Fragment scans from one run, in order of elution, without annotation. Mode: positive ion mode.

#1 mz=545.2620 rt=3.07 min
#Peak m/z	intensity
118.085	41
193.072	72
205.087	40
209.050	137
211.062	48
227.060	168
227.123	41
228.062	42
229.089	73
245.071	120
245.140	62
263.083	72
265.123	47
267.125	40
267.154	76
282.122	62
283.151	81
283.180	42
285.130	1000
286.133	140
286.189	54
287.115	67
294.154	39
301.099	239
302.097	60
303.103	58
310.147	45
319.109	245
320.111	53
358.136	39
371.227	44
413.682	42
436.724	40
453.176	46
542.851	45
545.263	550

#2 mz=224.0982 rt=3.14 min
#Peak m/z	intensity
95.086	492
96.060	602
97.105	772
98.975	458
99.046	432
111.083	458
116.003	475
119.085	407
125.064	407
125.102	432
129.089	568
131.007	551
137.096	432
138.976	432
140.087	526
141.086	483
147.081	407
151.076	466
155.004	441
168.068	568
169.066	1000
171.030	466
172.993	466
173.112	653
175.044	526
175.092	483
183.997	441
189.127	822
196.080	475
201.030	483
202.086	458
203.059	517
207.138	916
209.046	441
214.122	500
217.041	958

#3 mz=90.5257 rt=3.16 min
#Peak m/z	intensity
79.017	670
85.626	213
88.023	1000
90.528	745

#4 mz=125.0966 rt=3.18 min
#Peak m/z	intensity
84.958	214
93.094	17
97.100	365
98.105	110
107.084	186
108.074	221
119.876	90
125.094	1000

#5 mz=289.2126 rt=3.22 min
#Peak m/z	intensity
84.048	54
125.097	36
139.079	47
144.828	38
160.032	40
170.155	1000
170.182	45
171.157	196
174.078	34
187.163	36
196.088	39
202.108	56
208.082	47
209.050	41
211.098	36
215.091	38
217.021	46
221.075	38
227.066	36
235.131	37
239.060	37
243.030	36
245.066	40
246.068	54
249.021	34
250.034	41
255.090	39
263.082	44
266.144	40
269.172	52
271.067	38
271.097	51
272.129	35
289.214	419

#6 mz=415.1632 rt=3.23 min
#Peak m/z	intensity
99.043	154
119.081	112
129.123	104
135.048	135
143.072	112
181.067	99
193.162	99
195.071	131
203.147	138
209.046	299
211.136	110
226.123	119
227.060	290
227.124	112
228.061	115
229.087	96
245.070	464
253.148	119
263.082	510
284.198	106
287.161	110
304.102	127
313.162	96
322.280	119
323.238	143
323.720	101
334.054	112
345.022	103
355.204	101
378.150	115
379.249	196
392.189	119
397.183	108
398.994	99
399.169	120
415.162	1000

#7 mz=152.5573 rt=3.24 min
#Peak m/z	intensity
74.983	575
93.034	548
97.029	740
105.029	671
107.080	438
107.884	616
108.089	1000
118.044	726
125.082	534
125.102	904
131.087	575
132.046	781
135.043	452
135.082	726
138.012	794
138.999	726
139.079	644
139.981	521

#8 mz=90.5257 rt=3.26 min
#Peak m/z	intensity
79.015	1000
79.036	240
88.024	760

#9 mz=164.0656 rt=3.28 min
#Peak m/z	intensity
75.031	333
80.947	441
83.056	306
95.086	577
99.062	504
105.034	865
105.080	423
106.036	333
107.084	549
108.062	414
116.966	279
119.083	504
123.077	631
124.037	856
137.042	342
137.063	288
138.980	369
139.011	640
139.982	1000
140.007	478
141.037	469
141.053	450
144.885	549
153.050	504
161.060	369
161.970	450
162.068	631

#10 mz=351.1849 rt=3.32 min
#Peak m/z	intensity
75.045	121
95.090	117
105.033	174
121.037	108
123.044	106
149.059	98
149.096	106
186.938	96
191.089	108
205.101	141
213.169	108
219.140	104
223.135	126
225.111	115
230.066	104
240.104	102
256.098	104
259.088	100
266.118	113
267.111	106
272.135	109
276.052	109
277.104	119
278.121	115
291.155	102
304.105	102
313.049	123
332.174	100
333.183	168
334.303	102
335.188	102
335.738	117
342.732	109
349.161	106
349.194	100
351.181	1000

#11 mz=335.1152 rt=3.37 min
#Peak m/z	intensity
97.099	62
105.033	233
130.067	73
145.016	83
149.060	123
150.062	77
160.989	159
161.131	79
178.075	66
179.003	90
191.081	62
196.052	72
205.081	68
207.051	55
229.114	66
230.070	1000
230.156	63
231.072	61
235.117	79
241.084	57
249.045	67
257.076	55
267.051	193
268.056	56
274.018	55
285.060	73
295.049	141
297.218	59
299.197	61
309.178	76
310.053	57
313.057	89
315.178	105
317.112	62
317.175	57
333.210	61

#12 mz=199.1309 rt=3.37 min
#Peak m/z	intensity
75.973	95
85.026	53
91.053	59
95.090	100
107.950	57
109.065	75
121.068	90
127.073	75
135.115	62
137.098	51
138.903	83
153.092	63
153.124	75
154.063	57
155.016	78
159.967	59
162.079	84
163.080	55
164.039	51
171.046	70
173.080	62
173.137	53
175.108	82
176.975	50
177.974	65
181.087	58
181.126	112
182.150	100
183.098	54
185.045	78
188.081	55
191.062	73
194.990	58
199.131	1000

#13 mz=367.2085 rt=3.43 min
#Peak m/z	intensity
160.992	89
165.087	60
181.059	61
189.053	54
195.100	84
201.115	55
213.098	56
225.078	79
229.068	61
230.075	58
233.081	78
250.103	57
251.125	123
256.079	72
262.140	61
263.098	83
263.123	65
265.149	74
276.171	59
277.176	62
282.087	106
288.136	91
309.112	65
310.168	58
315.160	55
328.175	55
333.244	59
347.166	61
349.198	220
352.007	56
360.688	57
363.768	91
365.136	234
365.191	240
365.229	63
367.210	1000

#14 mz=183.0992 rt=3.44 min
#Peak m/z	intensity
84.079	319
91.056	324
95.088	308
97.969	555
97.985	242
98.969	313
101.950	231
105.035	247
110.975	247
113.058	236
113.962	599
115.981	242
123.042	264
123.078	297
125.088	253
136.075	330
137.054	286
138.045	247
140.042	330
141.961	291
142.966	269
143.109	428
151.050	231
156.145	527
157.016	363
159.973	286
160.072	308
161.053	357
162.058	335
164.049	324
164.077	439
166.120	231
172.072	319
173.069	533
175.029	302
183.099	1000

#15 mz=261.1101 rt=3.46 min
#Peak m/z	intensity
101.061	472
111.046	679
115.881	434
123.117	434
128.090	576
137.095	510
144.000	500
153.127	510
162.008	415
163.065	576
165.056	604
165.128	462
167.033	462
175.066	538
175.089	510
180.027	585
183.141	434
185.126	689
186.116	604
187.128	443
195.107	519
199.151	651
202.086	491
203.072	424
204.183	415
205.118	547
209.127	717
211.061	462
217.123	462
218.109	500
227.131	1000
229.072	519
235.108	453
243.111	613
251.096	462
259.149	415

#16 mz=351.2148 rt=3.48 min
#Peak m/z	intensity
82.026	90
99.052	96
107.086	102
123.047	84
163.006	82
167.065	82
170.106	79
175.092	117
178.085	105
185.080	79
187.105	96
195.157	81
201.148	108
209.121	87
211.088	87
224.166	81
235.093	201
238.081	79
251.092	103
252.161	85
254.100	82
274.156	96
278.167	99
286.152	109
293.143	84
294.141	85
294.209	117
307.108	87
307.150	81
311.111	81
333.202	111
333.304	96
334.182	140
347.141	79
349.159	93
351.215	1000

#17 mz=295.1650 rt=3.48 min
#Peak m/z	intensity
108.909	218
113.062	222
115.096	226
121.042	484
121.098	254
123.117	242
145.015	246
149.133	337
154.082	230
159.121	222
160.991	437
167.145	294
169.021	250
183.083	254
185.113	234
188.979	365
193.076	222
205.098	222
211.078	492
211.142	254
213.148	274
214.049	298
216.096	242
219.031	238
223.075	246
232.180	246
259.152	226
261.134	226
276.194	333
277.155	679
278.168	333
279.149	322
279.188	234
281.980	242
285.134	230
295.167	1000

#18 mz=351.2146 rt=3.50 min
#Peak m/z	intensity
143.106	58
151.108	82
164.046	58
171.103	56
181.174	63
187.071	54
192.957	61
193.126	59
194.064	58
200.067	52
209.069	70
217.085	53
218.167	65
221.081	67
227.102	53
232.067	53
235.095	135
236.093	54
248.961	69
249.064	57
252.114	69
253.098	53
262.111	68
264.072	53
265.084	55
267.056	68
271.139	56
273.192	66
281.036	63
310.140	63
312.086	54
317.129	80
320.690	68
333.088	63
349.157	107
351.216	1000

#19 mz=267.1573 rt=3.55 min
#Peak m/z	intensity
105.036	312
109.066	188
111.117	185
113.092	214
129.056	225
131.096	217
151.050	167
152.068	156
152.993	163
161.088	185
163.113	239
167.095	185
168.104	214
179.007	196
187.114	188
189.124	170
191.078	214
191.128	170
192.036	272
195.098	254
205.158	170
207.176	174
217.023	159
227.105	196
234.045	163
235.123	199
237.109	203
239.057	214
244.079	174
245.005	199
246.077	207
249.111	225
249.151	196
250.157	203
257.120	221
267.157	1000

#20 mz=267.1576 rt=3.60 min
#Peak m/z	intensity
76.006	186
95.086	186
99.116	166
109.104	228
117.072	166
121.065	186
143.113	279
159.000	224
172.094	162
185.982	217
189.048	190
189.160	141
190.126	152
193.082	193
206.079	203
208.975	166
209.123	193
211.049	186
215.141	166
225.113	197
226.189	241
227.081	172
232.142	207
233.192	217
241.087	152
243.014	193
243.107	172
244.100	162
249.144	203
249.171	162
251.171	183
251.204	393
258.161	186
262.119	169
264.114	162
267.159	1000

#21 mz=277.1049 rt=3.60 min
#Peak m/z	intensity
94.065	311
95.086	304
116.030	373
117.069	248
121.039	286
140.073	311
147.110	236
163.075	335
183.132	342
189.108	391
190.143	379
203.113	391
205.059	373
216.143	391
217.041	248
219.102	366
225.096	267
227.096	360
227.117	280
232.173	242
236.079	379
241.029	267
241.137	304
244.999	478
247.088	273
249.133	348
253.075	255
256.111	565
257.072	317
257.133	404
259.086	248
264.059	422
266.111	385
268.145	342
269.084	342
277.104	1000

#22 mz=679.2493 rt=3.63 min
#Peak m/z	intensity
81.069	184
137.065	201
189.086	169
228.128	166
281.078	201
283.147	172
305.188	184
307.084	198
323.145	210
334.017	172
335.183	242
337.103	738
338.107	207
347.063	178
351.124	169
352.224	227
357.241	169
358.746	210
365.137	1000
365.186	245
366.138	239
367.223	172
409.073	175
416.233	169
426.736	251
429.488	181
440.221	222
455.766	184
515.689	178
524.708	198
531.273	207
546.824	210
625.361	189
627.580	178
631.156	213
677.297	189

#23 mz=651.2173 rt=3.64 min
#Peak m/z	intensity
101.061	59
131.087	61
153.104	65
181.018	70
197.100	59
201.160	92
215.150	57
233.082	64
245.136	81
249.146	60
261.076	58
269.051	59
293.177	58
307.192	73
335.180	140
336.186	68
337.106	1000
337.173	90
337.201	61
338.107	224
340.056	80
351.183	64
355.125	58
385.200	101
406.148	57
416.075	62
443.134	59
479.745	65
526.139	66
526.609	71
558.903	63
567.173	60
615.366	82
632.901	85
637.446	72
640.853	62

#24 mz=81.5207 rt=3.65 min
#Peak m/z	intensity
76.112	128
79.018	1000

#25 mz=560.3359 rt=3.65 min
#Peak m/z	intensity
90.065	504
102.065	529
123.119	571
133.088	1000
134.091	538
153.062	790
155.100	521
172.116	546
177.111	731
179.125	521
181.120	521
195.120	588
208.128	613
221.138	840
239.133	546
269.180	504
293.092	521
319.151	538
331.222	563
335.090	554
335.178	588
354.185	706
365.746	672
372.193	580
385.204	773
391.125	739
391.213	546
411.469	504
429.187	521
432.137	546
432.182	529
434.260	672
435.674	538
446.705	647
509.183	512
557.303	605

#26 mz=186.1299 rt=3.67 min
#Peak m/z	intensity
84.958	163
85.031	288
93.073	141
95.016	233
97.993	204
101.063	195
114.035	188
117.983	188
121.101	281
123.080	160
123.114	278
125.986	153
126.995	185
127.098	281
133.095	179
137.054	176
141.129	166
145.101	371
149.135	163
153.062	188
162.010	134
162.079	259
163.115	1000
164.061	134
164.115	179
166.056	195
167.075	271
167.103	134
168.102	163
169.080	192
174.052	169
174.091	169
175.068	131
175.105	188
182.133	208
186.133	620

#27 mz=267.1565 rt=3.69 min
#Peak m/z	intensity
105.033	132
107.045	156
109.940	114
122.983	146
125.919	130
129.057	125
133.095	114
140.994	146
150.057	161
155.101	138
160.989	135
175.115	120
191.106	132
191.142	122
193.081	117
193.165	166
199.134	117
204.100	127
207.138	125
207.179	120
209.156	120
217.088	151
224.128	156
231.029	125
231.138	221
231.171	122
240.800	151
244.125	120
249.146	135
249.199	125
251.165	164
255.131	153
256.117	148
263.074	184
263.119	132
267.156	1000

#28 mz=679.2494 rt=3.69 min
#Peak m/z	intensity
130.074	226
133.902	241
136.089	177
145.098	188
194.127	171
198.128	182
227.057	171
273.150	185
324.160	179
333.665	188
335.175	182
337.106	941
338.114	256
347.078	177
347.168	182
365.137	1000
365.193	376
366.138	218
366.195	177
367.205	177
391.114	185
417.739	174
427.142	185
435.184	191
439.083	212
452.160	188
465.160	197
552.945	182
602.665	200
618.909	238
630.916	276
632.630	174
641.316	174
648.759	174
667.493	197
667.991	200

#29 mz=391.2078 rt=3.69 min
#Peak m/z	intensity
76.039	269
87.045	269
89.058	251
112.946	279
113.056	251
125.059	242
129.103	265
146.089	247
153.060	237
153.112	260
180.206	269
197.123	247
201.021	247
205.095	265
209.118	242
211.081	233
215.022	247
215.127	279
217.091	297
219.137	260
221.114	283
231.135	429
233.082	356
235.145	256
263.168	375
283.059	352
303.146	260
303.208	247
312.137	256
328.081	274
353.284	242
355.203	247
361.031	279
373.187	274
389.179	612
391.206	1000

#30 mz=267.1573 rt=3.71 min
#Peak m/z	intensity
85.099	219
95.088	141
99.082	162
105.038	455
111.083	171
119.087	174
127.075	168
133.084	162
149.065	222
181.117	192
182.079	228
185.052	207
186.112	171
191.117	186
191.146	302
195.126	201
202.102	192
205.041	147
208.075	180
209.055	279
209.121	159
209.157	305
214.122	189
225.081	195
231.141	165
244.072	189
245.133	195
246.011	162
247.145	198
248.089	177
249.146	165
250.126	231
251.212	150
257.098	162
257.251	168
267.157	1000

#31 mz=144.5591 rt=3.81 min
#Peak m/z	intensity
79.016	324
84.964	425
86.065	345
93.071	396
95.049	194
95.092	237
97.062	468
99.070	230
100.024	417
103.952	281
104.010	1000
109.100	360
110.013	396
116.971	309
121.965	331
122.021	979
124.116	94
125.986	79
127.089	338
133.050	345
133.174	194
134.981	345
142.056	439

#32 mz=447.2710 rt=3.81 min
#Peak m/z	intensity
80.055	533
89.060	992
105.072	267
111.069	267
124.082	771
125.095	254
133.087	692
134.088	400
153.095	292
154.179	279
155.097	504
156.105	317
164.105	321
173.138	304
177.112	1000
181.088	267
193.087	262
199.125	275
208.108	275
212.128	258
225.132	254
227.128	317
239.094	262
251.077	271
265.161	254
279.196	275
299.137	254
304.203	288
306.164	279
353.213	254
357.159	367
369.188	279
413.241	258
422.708	329
431.198	325
431.226	262

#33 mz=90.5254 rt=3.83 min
#Peak m/z	intensity
79.019	869
82.028	235
88.024	1000

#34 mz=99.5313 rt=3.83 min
#Peak m/z	intensity
79.016	1000
88.003	637
88.023	758
90.950	472
97.027	374
97.993	703

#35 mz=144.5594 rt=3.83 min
#Peak m/z	intensity
84.959	920
86.059	590
103.956	630
104.013	430
105.000	60
107.049	630
116.001	390
121.970	500
122.021	620
125.093	400
125.991	620
126.096	670
127.076	680
133.052	600
134.065	480
139.004	610
142.061	1000

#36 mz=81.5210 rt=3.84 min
#Peak m/z	intensity
78.976	787
79.017	1000

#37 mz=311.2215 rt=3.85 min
#Peak m/z	intensity
93.077	431
99.047	481
107.087	812
119.085	638
125.057	594
125.099	575
127.108	719
142.103	556
147.122	369
149.095	644
151.115	419
155.110	1000
163.118	406
167.111	413
175.107	369
177.119	413
189.128	438
191.106	381
197.078	375
209.118	806
210.123	425
211.169	763
212.172	425
225.081	387
235.136	419
247.074	456
249.121	406
251.199	419
257.184	525
270.142	381
293.212	425
295.160	431
295.187	894
299.089	494
309.147	394
311.218	581

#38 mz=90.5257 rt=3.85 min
#Peak m/z	intensity
79.018	895
79.347	619
79.524	219
82.654	152
83.061	181
87.612	238
88.022	1000
88.160	95
88.192	133

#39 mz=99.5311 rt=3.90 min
#Peak m/z	intensity
79.514	734
88.024	1000
88.227	297
97.033	953
99.532	750

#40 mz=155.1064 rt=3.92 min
#Peak m/z	intensity
78.949	682
93.071	682
95.047	546
95.088	667
105.033	909
109.104	1000
113.056	925
113.960	682
114.969	636
125.968	576
131.976	925
137.103	818
138.096	364
143.060	849
145.053	788
146.027	697

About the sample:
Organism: Homo sapiens
Acquired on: maXis (Bruker Daltonics maXis series)
Preparation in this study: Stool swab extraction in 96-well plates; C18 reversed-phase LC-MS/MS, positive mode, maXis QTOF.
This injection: material: human stool
Data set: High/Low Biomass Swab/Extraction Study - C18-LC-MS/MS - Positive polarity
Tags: HighBiomass, LowBiomass
